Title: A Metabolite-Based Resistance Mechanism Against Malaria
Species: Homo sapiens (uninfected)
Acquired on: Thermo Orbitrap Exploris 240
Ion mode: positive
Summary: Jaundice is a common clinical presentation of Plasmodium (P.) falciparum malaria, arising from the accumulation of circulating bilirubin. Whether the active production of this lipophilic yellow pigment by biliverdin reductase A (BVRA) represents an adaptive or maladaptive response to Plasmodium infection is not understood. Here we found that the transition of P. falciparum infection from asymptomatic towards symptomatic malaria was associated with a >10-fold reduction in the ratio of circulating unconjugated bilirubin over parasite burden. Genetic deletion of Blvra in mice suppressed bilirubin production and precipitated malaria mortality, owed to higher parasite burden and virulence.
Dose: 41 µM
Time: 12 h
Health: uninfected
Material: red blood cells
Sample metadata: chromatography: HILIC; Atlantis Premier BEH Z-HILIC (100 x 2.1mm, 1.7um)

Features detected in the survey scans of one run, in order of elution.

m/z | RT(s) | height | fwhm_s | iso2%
844.164 | 1000 | 3.3e5 | 10 | -
847.553 | 1000 | 3.2e5 | 14 | -
847.941 | 1000 | 3.2e5 | 18 | -
894.760 | 1000 | 3.1e5 | 16 | -
893.644 | 1000 | 2.8e5 | 36 | -
897.936 | 1000 | 2.7e5 | 8 | -
805.475 | 1000 | 2.6e5 | 4 | -
857.670 | 1000 | 2.5e5 | 11 | -
847.833 | 1000 | 2.4e5 | 6 | -
891.470 | 1000 | 2.4e5 | 11 | -
755.150 | 1000 | 2.1e5 | 7 | -
888.409 | 1000 | 2.0e5 | 5 | -
804.366 | 1000 | 1.8e5 | 7 | -
793.419 | 1000 | 1.5e5 | 6 | -
60.044 | 1000 | 1.4e5 | 7 | -
758.601 | 1001 | 6.3e5 | 15 | -
799.683 | 1001 | 5.8e5 | 7 | -
893.586 | 1001 | 5.4e5 | 13 | -
760.500 | 1001 | 4.7e5 | 10 | -
837.163 | 1001 | 4.3e5 | 12 | -
891.352 | 1001 | 3.7e5 | 6 | -
847.109 | 1001 | 3.1e5 | 19 | -
803.311 | 1001 | 3.0e5 | 13 | -
801.681 | 1001 | 2.9e5 | 9 | -
850.053 | 1001 | 2.6e5 | 17 | -
846.106 | 1001 | 2.6e5 | 11 | -
794.473 | 1001 | 1.8e5 | 13 | -
893.410 | 1002 | 5.8e5 | 13 | -
798.526 | 1002 | 5.7e5 | 24 | -
889.646 | 1002 | 5.3e5 | 22 | -
893.528 | 1002 | 4.2e5 | 25 | -
844.218 | 1002 | 4.0e5 | 21 | -
894.642 | 1002 | 3.9e5 | 10 | -
796.579 | 1002 | 3.8e5 | 9 | -
794.999 | 1002 | 3.7e5 | 9 | -
847.498 | 1002 | 3.6e5 | 11 | -
802.523 | 1002 | 3.5e5 | 21 | -
840.888 | 1002 | 3.4e5 | 19 | -
760.449 | 1002 | 3.0e5 | 8 | -
887.117 | 1002 | 2.9e5 | 6 | -
840.831 | 1002 | 2.7e5 | 17 | -
756.400 | 1002 | 2.6e5 | 11 | -
845.440 | 1002 | 2.5e5 | 16 | -
837.387 | 1002 | 2.4e5 | 14 | -
849.163 | 1002 | 2.3e5 | 7 | -
423.955 | 1002 | 2.1e5 | 7 | -
73.532 | 1002 | 1.6e5 | 9 | -
893.468 | 1003 | 6.8e5 | 6 | -
759.551 | 1003 | 6.6e5 | 10 | -
892.469 | 1003 | 5.9e5 | 6 | -
845.164 | 1003 | 5.1e5 | 12 | -
838.164 | 1003 | 4.9e5 | 13 | -
839.554 | 1003 | 4.1e5 | 22 | -
887.407 | 1003 | 3.8e5 | 10 | -
846.218 | 1003 | 3.8e5 | 16 | -
846.497 | 1003 | 3.7e5 | 6 | -
801.946 | 1003 | 3.4e5 | 8 | -
840.722 | 1003 | 3.2e5 | 10 | -
802.050 | 1003 | 2.6e5 | 6 | -
192.062 | 1003 | 2.6e5 | 8 | -
813.321 | 1003 | 2.4e5 | 14 | -
803.419 | 1003 | 2.0e5 | 10 | -
839.886 | 1003 | 1.6e5 | 7 | -
798.000 | 1004 | 6.8e5 | 24 | -
843.998 | 1004 | 5.6e5 | 18 | -
128.019 | 1004 | 5.3e5 | 13 | -
846.386 | 1004 | 5.2e5 | 10 | -
850.224 | 1004 | 5.1e5 | 24 | -
894.879 | 1004 | 4.3e5 | 12 | -
798.683 | 1004 | 4.3e5 | 13 | -
848.721 | 1004 | 4.0e5 | 12 | -
846.330 | 1004 | 3.9e5 | 8 | -
337.969 | 1004 | 3.3e5 | 10 | -
850.556 | 1004 | 3.1e5 | 10 | -
722.287 | 1004 | 3.1e5 | 9 | -
846.273 | 1004 | 3.0e5 | 10 | -
895.937 | 1004 | 3.0e5 | 12 | -
850.107 | 1004 | 3.0e5 | 7 | -
847.607 | 1004 | 2.9e5 | 12 | -
801.999 | 1004 | 2.7e5 | 7 | -
849.996 | 1004 | 2.4e5 | 13 | -
849.275 | 1004 | 1.8e5 | 9 | -
803.208 | 1004 | 1.6e5 | 7 | -
758.400 | 1005 | 6.4e5 | 20 | -
845.108 | 1005 | 6.1e5 | 9 | -
155.030 | 1005 | 5.9e5 | 11 | -
223.989 | 1005 | 5.9e5 | 10 | -
844.054 | 1005 | 5.9e5 | 13 | -
800.682 | 1005 | 5.7e5 | 7 | -
241.999 | 1005 | 5.6e5 | 9 | -
799.632 | 1005 | 5.6e5 | 11 | -
844.997 | 1005 | 4.9e5 | 18 | -
891.646 | 1005 | 4.2e5 | 17 | -
172.133 | 1005 | 3.4e5 | 199 | -
845.220 | 1005 | 3.3e5 | 22 | -
758.101 | 1005 | 3.0e5 | 12 | -
761.798 | 1005 | 2.9e5 | 7 | -
800.788 | 1005 | 2.9e5 | 6 | -
94.045 | 1005 | 2.8e5 | 7 | -
848.161 | 1005 | 2.8e5 | 15 | -
